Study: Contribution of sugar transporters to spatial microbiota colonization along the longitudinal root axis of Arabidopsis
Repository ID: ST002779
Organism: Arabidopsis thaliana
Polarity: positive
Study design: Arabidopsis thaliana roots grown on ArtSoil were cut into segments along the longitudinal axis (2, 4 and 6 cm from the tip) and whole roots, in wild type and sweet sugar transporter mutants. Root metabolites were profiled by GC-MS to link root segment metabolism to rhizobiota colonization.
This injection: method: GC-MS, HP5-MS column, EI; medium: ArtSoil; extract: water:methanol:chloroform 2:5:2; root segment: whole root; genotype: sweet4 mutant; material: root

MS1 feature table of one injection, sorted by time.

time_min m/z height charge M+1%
14.29 288.1 3.2e3 - -
14.29 190.0 2.8e3 - -
14.29 215.0 2.5e3 - -
14.29 118.0 2.4e3 - -
14.29 216.0 2.4e3 - -
14.29 319.1 2.4e3 - -
14.29 102.0 2.1e3 - -
14.29 246.1 1.3e4 - -
14.29 156.0 3.9e3 - -
14.29 232.0 3.4e3 - -
14.29 258.1 3.1e3 - -
14.29 244.1 3.0e3 - -
14.29 188.0 2.8e3 - -
14.29 163.0 2.8e3 - -
14.29 264.1 2.7e3 - -
14.29 230.0 2.7e3 - -
14.29 261.0 2.5e3 - -
14.29 145.0 2.2e3 - -
14.29 332.1 2.2e3 - -
14.29 128.0 2.0e3 - -
14.29 217.1 1.3e4 - -
14.32 160.0 2.1e3 - -
14.33 275.1 2.3e3 - -
14.33 210.9 2.4e3 - -
14.35 335.1 7.4e3 - -
14.35 257.0 3.5e3 - -
14.35 347.1 2.9e3 - -
14.36 264.1 1.2e4 1 26
14.36 279.1 3.1e3 1 30
14.39 281.0 4.4e3 1 26
14.39 295.1 4.2e3 1 32
14.39 83.0 2.3e3 - -
14.39 221.1 1.0e4 1 23
14.39 207.0 5.7e3 - -
14.39 242.0 3.1e3 - -
14.39 271.1 3.0e3 - -
14.39 219.1 5.0e3 - -
14.39 159.0 2.7e3 - -
14.39 220.0 2.0e3 - -
14.40 243.1 4.1e3 - -
14.40 336.1 2.4e3 - -
14.40 345.1 2.4e3 - -
14.41 307.1 2.9e3 1 28
14.43 327.0 3.1e3 1 35
14.43 405.1 3.0e3 1 36
14.44 156.0 3.8e3 - -
14.44 202.0 3.0e3 - -
14.44 155.0 2.6e3 - -
14.44 172.0 2.0e3 - -
14.44 227.1 5.2e3 - -
14.44 84.0 4.4e3 - -
14.44 102.0 2.0e3 - -
14.46 241.1 2.3e3 - -
14.50 316.1 1.2e4 1 29
14.50 245.1 6.6e3 - -
14.51 157.0 1.5e4 1 17
14.51 246.1 3.4e3 - -
14.52 288.1 3.0e3 - -
14.53 318.1 2.5e3 - -
14.53 117.0 1.7e4 1 15
14.53 89.0 9.8e3 - -
14.53 114.0 3.4e3 - -
14.53 177.0 3.4e3 - -
14.53 232.1 2.5e3 - -
14.53 235.1 2.2e3 - -
14.53 191.1 1.5e4 1 21
14.53 129.0 1.3e4 - -
14.53 172.1 1.2e4 - -
14.53 263.1 9.0e3 1 29
14.53 201.1 8.4e3 - -
14.53 231.1 7.1e3 - -
14.53 291.1 6.9e3 - -
14.53 190.0 5.9e3 - -
14.53 262.1 4.4e3 - -
14.53 244.1 4.1e3 - -
14.53 203.0 3.5e3 - -
14.53 242.0 3.0e3 - -
14.53 214.0 2.7e3 - -
14.53 330.1 2.6e3 - -
14.53 350.1 2.1e3 1 35
14.54 204.1 1.3e4 - -
14.54 335.1 1.0e4 1 37
14.54 202.1 6.2e3 - -
14.54 175.0 5.0e3 - -
14.54 216.1 4.2e3 - -
14.54 334.1 4.1e3 - -
14.54 256.1 3.9e3 - -
14.54 163.0 3.9e3 - -
14.54 84.0 3.7e3 - -
14.54 230.1 3.1e3 - -
14.54 145.0 2.7e3 - -
14.54 302.1 2.5e3 - -
14.58 305.1 1.8e4 - -
14.58 233.1 3.1e3 1 25
14.59 365.2 1.0e4 - -
14.59 306.1 6.8e3 - -
14.59 361.1 4.2e3 1 33
14.59 301.1 3.9e3 - -
14.59 375.1 3.7e3 - -
14.59 197.0 2.8e3 - -
14.59 222.0 2.2e3 - -
14.59 220.1 1.5e4 - -
14.59 229.1 1.0e4 - -
14.59 221.1 7.1e3 - -
14.59 435.2 6.0e3 1 32
14.59 345.1 4.7e3 1 33
14.59 163.0 4.2e3 - -
14.59 169.0 3.9e3 - -
14.59 271.0 3.4e3 - -
14.59 113.0 3.3e3 - -
14.59 406.1 2.4e3 1 42
14.59 272.0 2.2e3 - -
14.59 299.1 2.1e3 - -
14.59 191.1 1.6e4 - -
14.59 159.0 1.0e4 - -
14.59 142.0 3.7e3 - -
14.59 87.0 3.5e3 - -
14.59 466.2 3.2e3 1 34
14.59 177.0 2.4e3 - -
14.59 273.0 2.3e3 - -
14.59 208.0 2.2e3 - -
14.59 227.0 2.2e3 - -
14.60 72.1 1.7e4 - -
14.60 116.0 1.3e4 - -
14.60 132.0 1.2e4 - -
14.60 101.0 1.2e4 - -
14.60 99.0 1.1e4 - -
14.60 259.1 1.1e4 - -
14.60 143.0 1.0e4 - -
14.60 335.1 9.9e3 - -
14.60 203.1 9.6e3 - -
14.60 102.1 9.1e3 - -
14.60 158.0 8.9e3 - -
14.60 115.0 8.1e3 - -
14.60 215.1 7.8e3 - -
14.60 260.1 6.7e3 - -
14.60 303.1 6.7e3 - -
14.60 230.1 6.3e3 - -
14.60 257.1 5.5e3 - -
14.60 289.1 4.6e3 - -
14.60 329.1 4.5e3 - -
14.60 70.0 4.4e3 - -
14.60 85.0 4.1e3 - -
14.60 160.0 4.1e3 - -
14.60 291.1 3.8e3 - -
14.60 141.0 3.8e3 - -
14.60 199.0 3.7e3 - -
14.60 118.0 3.6e3 - -
14.60 285.1 3.3e3 - -
14.60 304.1 3.2e3 - -
14.60 119.0 2.9e3 - -
14.60 232.1 2.7e3 - -
14.60 241.1 2.5e3 - -
14.60 213.0 2.4e3 - -
14.60 185.0 2.4e3 - -
14.60 170.0 2.2e3 - -
14.60 176.0 2.1e3 - -
14.60 202.1 1.7e4 - -
14.60 317.1 1.7e4 - -
14.60 89.0 9.3e3 1 14
14.60 231.1 8.5e3 - -
14.60 318.1 8.5e3 - -
14.60 246.1 8.3e3 - -
14.60 242.1 8.0e3 - -
14.60 175.0 7.7e3 - -
14.60 288.1 7.4e3 - -
14.60 302.1 6.2e3 - -
14.60 84.0 6.0e3 - -
14.60 86.0 5.8e3 - -
14.60 186.1 5.7e3 - -
14.60 315.1 5.6e3 - -
14.60 216.1 5.5e3 - -
14.60 200.1 4.6e3 - -
14.60 314.1 4.3e3 - -
14.60 336.1 4.1e3 - -
14.60 145.0 3.9e3 - -
14.60 198.0 3.9e3 - -
14.60 155.0 3.6e3 - -
14.60 144.0 3.4e3 - -
14.60 135.0 3.4e3 - -
14.60 156.0 3.2e3 - -
14.60 214.0 3.1e3 - -
14.60 228.0 3.0e3 - -
14.60 256.0 2.4e3 - -
14.60 286.1 2.0e3 - -
14.60 263.1 1.1e4 1 31
14.60 192.0 2.8e3 - -
14.61 114.0 5.4e3 - -
14.61 366.2 3.3e3 - -
14.61 279.1 3.9e3 1 24
14.61 376.1 2.2e3 - -
14.61 364.2 1.7e4 - -
14.61 278.1 8.1e3 - -
14.61 390.1 2.3e3 - -
14.61 350.1 2.0e3 - -
14.62 554.3 2.8e3 1 43
14.64 428.2 1.6e4 - -
14.64 503.3 5.6e3 1 41
14.64 403.2 5.0e3 - -
14.64 430.2 4.6e3 - -
